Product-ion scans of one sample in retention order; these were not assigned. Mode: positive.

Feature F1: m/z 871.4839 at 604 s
261.222; 6 / 263.237; 4
313.274; 2 / 317.248; 2
337.274; 4 / 571.472; 16
572.473; 6 / 573.487; 100
574.491; 33 / 575.503; 69
576.505; 25 / 597.487; 58
598.492; 23 / 599.502; 43
600.506; 16 / 601.518; 7
602.522; 2 / 835.716; 4
836.719; 3 / 853.725; 34
854.729; 26

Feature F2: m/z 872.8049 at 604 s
261.222; 6 / 262.225; 5
263.234; 5 / 264.241; 2
314.277; 2 / 337.276; 3
338.278; 3 / 571.471; 4
572.476; 15 / 573.486; 42
574.492; 83 / 575.497; 100
576.507; 61 / 577.510; 63
597.489; 15 / 598.492; 54
599.497; 73 / 600.507; 37
601.510; 46 / 602.522; 6
603.527; 7 / 837.720; 13
854.735; 5 / 855.735; 96
869.964; 4

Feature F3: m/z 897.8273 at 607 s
261.222; 6 / 262.225; 3
263.237; 4 / 337.274; 4
338.278; 2 / 339.289; 3
573.488; 4 / 574.490; 7
575.502; 3 / 576.503; 6
597.488; 38 / 598.491; 65
599.502; 68 / 600.505; 100
601.519; 41 / 602.521; 69
604.537; 3 / 624.506; 5
625.518; 3 / 626.521; 7
862.734; 13 / 879.742; 3
880.745; 94 / 894.885; 6

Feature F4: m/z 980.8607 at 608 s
60.084; 1 / 102.129; 36
291.235; 1 / 347.262; 1
655.489; 3 / 963.665; 1
963.732; 14 / 977.770; 1
980.859; 100

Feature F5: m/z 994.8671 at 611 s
88.114; 100 / 89.116; 13
116.144; 51 / 166.090; 3
429.368; 70 / 430.381; 59
445.372; 51 / 517.480; 18
517.513; 3 / 533.482; 5
547.469; 10 / 576.503; 13
601.526; 26 / 602.527; 48
603.549; 30 / 604.535; 13
625.517; 7 / 683.569; 16
846.777; 16 / 851.697; 12
851.726; 16 / 892.641; 44
907.729; 4 / 950.666; 4
977.669; 13

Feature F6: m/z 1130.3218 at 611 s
221.086; 3 / 281.047; 4
341.027; 2 / 355.064; 7
355.087; 1 / 356.064; 2
357.084; 1 / 429.101; 7
430.087; 3 / 431.104; 5
503.102; 1 / 651.139; 3
846.749; 14 / 847.752; 12
851.715; 11 / 1097.271; 1
1113.271; 3 / 1113.287; 5
1130.309; 100

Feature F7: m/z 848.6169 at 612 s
237.222; 2 / 263.237; 4
264.240; 3 / 547.471; 21
548.475; 44 / 549.484; 70
550.491; 100 / 551.494; 63
573.487; 32 / 574.492; 74
575.498; 80 / 576.506; 75
577.510; 56 / 601.518; 15
602.522; 39 / 603.527; 31
813.720; 3 / 830.730; 7
831.733; 17

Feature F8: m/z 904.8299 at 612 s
74.099; 1 / 88.114; 6
102.129; 28 / 173.153; 1
575.499; 3 / 577.519; 2
589.512; 1 / 591.530; 1
593.533; 1 / 602.521; 1
603.529; 6 / 603.556; 2
604.549; 1 / 617.535; 1
622.625; 2 / 631.565; 1
886.862; 3 / 887.709; 3
887.737; 1 / 887.772; 1
887.837; 1 / 887.879; 1
901.996; 1 / 904.823; 100

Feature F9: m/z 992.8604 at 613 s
88.114; 18 / 601.522; 4
603.534; 16 / 623.513; 1
679.564; 1 / 681.568; 1
681.588; 1 / 693.532; 1
693.554; 1 / 954.721; 1
975.802; 4 / 989.678; 1
992.858; 100

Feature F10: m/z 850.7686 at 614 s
548.462; 1 / 549.476; 5
550.482; 8 / 550.505; 3
551.495; 14 / 551.554; 1
552.495; 13 / 552.540; 2
553.507; 8 / 553.536; 1
554.526; 2 / 574.486; 2
574.510; 1 / 575.495; 7
576.499; 16 / 576.539; 1
577.501; 14 / 578.508; 14
579.514; 6 / 602.525; 1
603.523; 4 / 604.533; 6
605.536; 3 / 606.548; 1
815.663; 2 / 815.741; 1
833.730; 3 / 850.767; 100

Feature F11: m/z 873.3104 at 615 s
245.226; 2 / 261.221; 2
263.237; 6 / 313.274; 3
337.274; 3 / 573.486; 42
575.500; 100 / 576.508; 6
577.517; 17 / 599.500; 87
600.509; 4 / 601.516; 35
837.731; 5 / 855.740; 35
856.743; 2 / 869.965; 2

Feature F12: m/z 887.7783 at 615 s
59.063; 4 / 239.240; 2
245.224; 1 / 313.272; 2
337.273; 4 / 565.519; 2
573.490; 13 / 573.521; 2
574.486; 4 / 575.502; 23
576.506; 6 / 577.520; 7
588.503; 3 / 589.504; 2
589.528; 2 / 590.506; 2
599.501; 21 / 600.505; 5
601.521; 14 / 602.533; 3
614.503; 2 / 758.571; 2
786.601; 6 / 855.718; 2
855.749; 2 / 869.849; 4
870.745; 2 / 887.774; 100

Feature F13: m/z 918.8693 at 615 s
88.113; 67 / 89.117; 13
102.129; 78 / 575.502; 4
576.508; 5 / 577.520; 10
601.514; 37 / 603.532; 18
604.530; 23 / 604.553; 5
605.543; 62 / 606.554; 80
607.557; 100 / 616.504; 4
617.509; 4 / 619.442; 4
619.516; 8 / 621.552; 6
635.419; 8 / 637.418; 5
638.445; 7 / 645.447; 4
661.426; 6 / 662.421; 8
901.751; 13 / 901.777; 18
901.811; 10 / 901.836; 3

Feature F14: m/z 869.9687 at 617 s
184.075; 15 / 550.489; 4
553.506; 4 / 554.506; 9
572.562; 5 / 572.581; 8
768.584; 6 / 782.568; 100
855.710; 13

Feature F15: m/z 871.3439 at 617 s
107.054; 5 / 233.191; 28
523.489; 38 / 571.482; 39
573.484; 63 / 573.504; 6
575.504; 100 / 577.523; 17
597.482; 23 / 597.499; 11
599.499; 59 / 601.516; 17
603.531; 97 / 749.055; 19
855.731; 55

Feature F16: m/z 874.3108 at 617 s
261.221; 2 / 263.236; 3
313.273; 2 / 573.486; 14
574.490; 27 / 575.501; 54
576.504; 100 / 577.515; 13
578.520; 21 / 599.501; 35
600.505; 76 / 601.516; 9
602.519; 18 / 838.733; 5
856.743; 36

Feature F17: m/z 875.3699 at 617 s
261.221; 2 / 263.235; 3
264.240; 3 / 573.486; 6
574.490; 23 / 575.497; 52
576.506; 83 / 577.510; 100
578.518; 19 / 579.524; 18
599.501; 14 / 600.505; 58
601.510; 76 / 602.518; 15
603.525; 16 / 839.736; 6
857.749; 50 / 858.749; 2

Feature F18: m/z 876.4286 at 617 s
263.236; 3 / 264.243; 3
265.246; 3 / 314.274; 2
338.277; 2 / 339.286; 2
551.496; 3 / 573.487; 2
574.490; 14 / 575.496; 32
576.504; 75 / 577.508; 100
578.513; 88 / 579.521; 20
580.529; 15 / 599.502; 4
600.505; 34 / 600.575; 3
601.508; 75 / 602.509; 77
603.527; 11 / 603.558; 3
604.528; 15 / 774.699; 2
840.738; 4 / 857.754; 2
858.750; 56 / 859.754; 3

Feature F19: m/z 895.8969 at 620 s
88.114; 100 / 89.116; 28
90.120; 6 / 116.144; 11
184.071; 5 / 250.254; 6
576.503; 6 / 577.514; 14
577.549; 6 / 578.521; 65
579.524; 54 / 580.525; 33
580.550; 7 / 598.493; 6
598.601; 18 / 607.557; 7
608.547; 9 / 622.529; 6
622.555; 4 / 623.503; 4
794.589; 7 / 808.580; 47
808.620; 10 / 827.713; 7
848.672; 5 / 860.714; 10
878.698; 14 / 878.832; 14

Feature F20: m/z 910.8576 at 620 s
203.178; 5 / 262.253; 6
264.268; 4 / 269.225; 5
287.237; 8 / 313.255; 5
327.291; 4 / 337.274; 4
339.290; 4 / 563.501; 76
565.519; 10 / 575.502; 4
577.515; 9 / 587.505; 4
589.517; 100 / 591.533; 10
601.515; 4 / 611.502; 24
612.607; 7 / 613.518; 20
623.504; 24 / 625.517; 15
630.619; 12 / 637.516; 13
651.529; 12 / 828.705; 5
892.845; 35 / 893.757; 41

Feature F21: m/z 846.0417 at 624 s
184.070; 24 / 546.548; 5
550.491; 15 / 577.518; 5
600.484; 21 / 758.544; 15
758.573; 100 / 758.612; 17
828.821; 18

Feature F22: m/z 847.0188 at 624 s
163.147; 3 / 184.074; 6
547.470; 26 / 547.518; 4
549.488; 100 / 551.496; 14
551.514; 7 / 561.482; 6
573.490; 93 / 575.502; 82
575.537; 6 / 575.566; 12
577.516; 14 / 579.535; 25
579.578; 5 / 587.493; 3
587.512; 2 / 601.520; 39
603.547; 8 / 618.622; 5
759.551; 10 / 759.585; 12
829.722; 16 / 829.825; 5

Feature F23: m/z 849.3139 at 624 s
549.486; 64 / 550.491; 3
551.502; 38 / 575.502; 100
576.508; 5 / 577.517; 39
603.534; 12 / 831.740; 3

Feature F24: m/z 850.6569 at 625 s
239.239; 2 / 549.486; 26
550.490; 57 / 551.496; 57
552.507; 39 / 553.508; 26
575.502; 40 / 576.507; 100
577.511; 90 / 578.522; 38
579.523; 27 / 603.534; 4
604.541; 10 / 605.544; 7
833.750; 3

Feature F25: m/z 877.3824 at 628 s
263.236; 2 / 264.240; 2
265.250; 2 / 575.501; 23
576.505; 75 / 577.510; 100
578.520; 69 / 579.523; 73
580.528; 3 / 601.516; 20
602.520; 73 / 603.524; 95
604.531; 10 / 605.538; 7
841.754; 3 / 859.762; 18
873.976; 3

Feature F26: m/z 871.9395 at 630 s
184.071; 34 / 250.256; 20
263.239; 14 / 545.486; 30
572.582; 54 / 573.488; 15
574.472; 15 / 574.487; 23
574.581; 10 / 574.595; 46
589.534; 44 / 599.492; 11
601.511; 18 / 784.569; 100
784.589; 88 / 853.750; 6

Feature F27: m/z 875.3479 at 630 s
263.237; 3 / 265.253; 2
313.275; 2 / 339.290; 2
573.487; 2 / 575.503; 97
576.507; 5 / 577.518; 91
578.524; 4 / 601.518; 100
602.525; 5 / 603.534; 10
857.760; 12

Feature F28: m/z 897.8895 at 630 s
184.073; 16 / 265.270; 3
266.278; 5 / 575.504; 14
579.520; 7 / 597.499; 14
598.503; 7 / 598.587; 29
598.610; 9 / 598.621; 2
600.505; 24 / 600.617; 30
602.620; 9 / 603.531; 12
623.525; 7 / 810.597; 83
879.705; 20 / 879.747; 100
880.815; 9 / 880.833; 3

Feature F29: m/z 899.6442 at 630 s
269.220; 11 / 287.233; 14
313.247; 12 / 313.270; 16
339.291; 14 / 551.507; 69
552.509; 90 / 577.514; 25
577.541; 8 / 578.515; 56
580.536; 8 / 599.495; 21
599.519; 14 / 600.499; 62
601.518; 100 / 602.524; 30
603.526; 9 / 603.546; 51
604.525; 16 / 619.616; 9
625.523; 70 / 626.510; 29
626.537; 13 / 627.527; 18
628.546; 9 / 865.767; 10
882.760; 40 / 883.784; 9

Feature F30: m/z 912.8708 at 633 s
203.178; 5 / 264.268; 10
269.225; 6 / 287.237; 10
327.289; 5 / 339.288; 5
563.502; 8 / 565.519; 22
577.518; 5 / 589.518; 12
591.532; 100 / 599.499; 10
601.511; 3 / 603.532; 7
611.494; 7 / 613.519; 30
614.619; 11 / 615.535; 11
625.519; 30 / 627.530; 9
630.620; 7 / 632.631; 15
639.528; 10 / 894.860; 58
895.771; 28

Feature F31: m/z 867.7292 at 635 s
239.236; 11 / 265.252; 12
313.275; 6 / 313.286; 2
523.456; 4 / 549.499; 11
551.503; 71 / 575.663; 4
577.519; 85 / 578.510; 3
579.089; 3 / 579.251; 2
579.522; 9 / 579.678; 3
583.033; 3 / 605.554; 13
611.492; 2 / 867.738; 100

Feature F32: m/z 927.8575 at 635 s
203.180; 5 / 287.237; 6
315.268; 7 / 339.290; 10
340.292; 6 / 341.305; 6
576.506; 5 / 577.516; 39
578.522; 56 / 600.508; 5
601.516; 6 / 602.521; 11
603.532; 37 / 604.537; 74
605.551; 30 / 606.552; 56
625.517; 18 / 626.518; 33
627.533; 52 / 628.537; 93
629.551; 11 / 630.551; 22
653.549; 29 / 654.552; 62
892.779; 12 / 909.879; 5
910.794; 100 / 924.849; 5

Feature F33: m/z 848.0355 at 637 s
184.077; 40 / 431.390; 6
547.488; 20 / 549.468; 7
549.483; 39 / 550.490; 39
550.509; 24 / 551.485; 13
551.507; 20 / 573.469; 60
574.493; 47 / 574.512; 36
575.507; 45 / 576.489; 27
576.524; 20 / 760.579; 100
760.623; 15 / 830.754; 8
830.837; 16

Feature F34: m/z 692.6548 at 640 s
147.116; 3 / 161.132; 3
162.135; 2 / 244.213; 2
369.351; 45 / 370.355; 100
371.358; 65

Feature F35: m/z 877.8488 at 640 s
265.253; 4 / 266.256; 2
575.502; 8 / 576.506; 15
577.517; 81 / 578.520; 100
579.532; 7 / 580.535; 11
603.533; 58 / 604.536; 85
606.551; 3 / 860.776; 9
874.976; 4

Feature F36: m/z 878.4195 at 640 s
265.252; 2 / 575.500; 4
576.505; 7 / 577.518; 53
578.521; 100 / 579.527; 9
580.536; 6 / 603.534; 31
604.537; 71 / 605.541; 5
860.775; 3

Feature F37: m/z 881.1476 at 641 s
266.258; 2 / 576.505; 2
577.514; 12 / 578.521; 36
579.523; 83 / 580.527; 100
581.532; 59 / 582.539; 5
583.555; 3 / 603.538; 3
604.539; 16 / 605.541; 41
606.544; 62 / 607.545; 46
608.562; 2 / 863.791; 7

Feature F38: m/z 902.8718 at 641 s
263.237; 3 / 265.253; 5
339.289; 4 / 575.502; 19
577.517; 22 / 601.516; 57
603.531; 100 / 605.546; 54
629.548; 37 / 631.564; 3
867.775; 4 / 885.788; 24
899.910; 5

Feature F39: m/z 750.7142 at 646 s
60.083; 11 / 88.114; 26
100.116; 3 / 102.129; 100
123.115; 5 / 337.194; 20
369.351; 8 / 390.283; 11
635.539; 11

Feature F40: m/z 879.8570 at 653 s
551.504; 2 / 552.505; 4
577.518; 49 / 578.522; 88
579.535; 46 / 580.537; 83
605.549; 48 / 606.553; 100
862.792; 3 / 876.980; 2

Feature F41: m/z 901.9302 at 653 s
252.265; 5 / 543.025; 5
575.505; 8 / 576.510; 13
578.512; 6 / 578.527; 6
579.532; 7 / 600.606; 9
601.524; 65 / 602.527; 100
602.630; 67 / 603.529; 36
603.555; 4 / 604.534; 82
604.633; 11 / 604.673; 6
605.549; 4 / 627.516; 13
628.518; 4 / 628.549; 9
630.563; 6 / 814.660; 3
883.738; 8 / 883.790; 5
884.764; 9 / 884.790; 24
884.839; 3 / 884.897; 22

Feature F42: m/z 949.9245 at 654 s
88.113; 100 / 89.115; 11
100.114; 4 / 575.615; 3
578.511; 3 / 606.543; 5
946.721; 3

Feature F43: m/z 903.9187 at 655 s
265.249; 2 / 549.494; 4
550.485; 5 / 564.517; 3
576.504; 5 / 577.515; 12
578.522; 22 / 601.515; 9
602.520; 15 / 603.532; 59
603.599; 3 / 604.538; 100
605.551; 13 / 606.557; 18
629.544; 12 / 630.552; 27
631.560; 3 / 632.565; 6
886.792; 8 / 903.917; 3

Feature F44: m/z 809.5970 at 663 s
147.119; 3 / 161.134; 4
184.073; 5 / 229.202; 2
321.212; 11 / 339.226; 4
369.351; 49 / 381.228; 12
399.233; 3 / 749.577; 100
767.583; 14 / 809.592; 55

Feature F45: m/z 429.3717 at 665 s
81.066; 3 / 88.112; 2
159.125; 2 / 165.094; 24
177.087; 9 / 191.108; 17
205.125; 2 / 429.369; 100

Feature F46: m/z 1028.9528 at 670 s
88.079; 1 / 88.114; 12
575.503; 2 / 1028.943; 100

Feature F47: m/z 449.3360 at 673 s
59.066; 66 / 369.279; 10
449.333; 100

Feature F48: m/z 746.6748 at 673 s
147.117; 4 / 161.133; 3
184.072; 6 / 189.164; 2
203.181; 2 / 243.210; 2
247.242; 4 / 257.229; 2
369.354; 100 / 579.549; 4
746.673; 57

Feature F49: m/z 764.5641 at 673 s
88.114; 2 / 102.129; 11
184.075; 3 / 579.508; 4
579.538; 36 / 623.482; 1
623.519; 4 / 636.527; 1
764.570; 100

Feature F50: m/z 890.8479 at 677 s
369.351; 1 / 547.477; 3
563.539; 2 / 563.562; 2
565.551; 2 / 575.493; 3
577.526; 2 / 589.551; 8
591.570; 60 / 593.582; 31
603.538; 15 / 605.538; 4
617.586; 38 / 619.600; 13
645.604; 4 / 645.630; 7
873.834; 11 / 873.878; 2
888.003; 2 / 890.840; 100

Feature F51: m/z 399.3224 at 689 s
88.110; 4 / 135.081; 2
180.979; 11 / 199.076; 13
216.945; 3 / 256.965; 45
274.968; 12 / 274.982; 5
276.990; 5 / 294.938; 4
297.097; 4 / 299.155; 6
338.974; 75 / 339.157; 24
339.189; 4 / 356.967; 6
356.986; 14 / 381.317; 11
399.324; 100

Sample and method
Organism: Homo sapiens
Material: plasma
Clinical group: control
Project: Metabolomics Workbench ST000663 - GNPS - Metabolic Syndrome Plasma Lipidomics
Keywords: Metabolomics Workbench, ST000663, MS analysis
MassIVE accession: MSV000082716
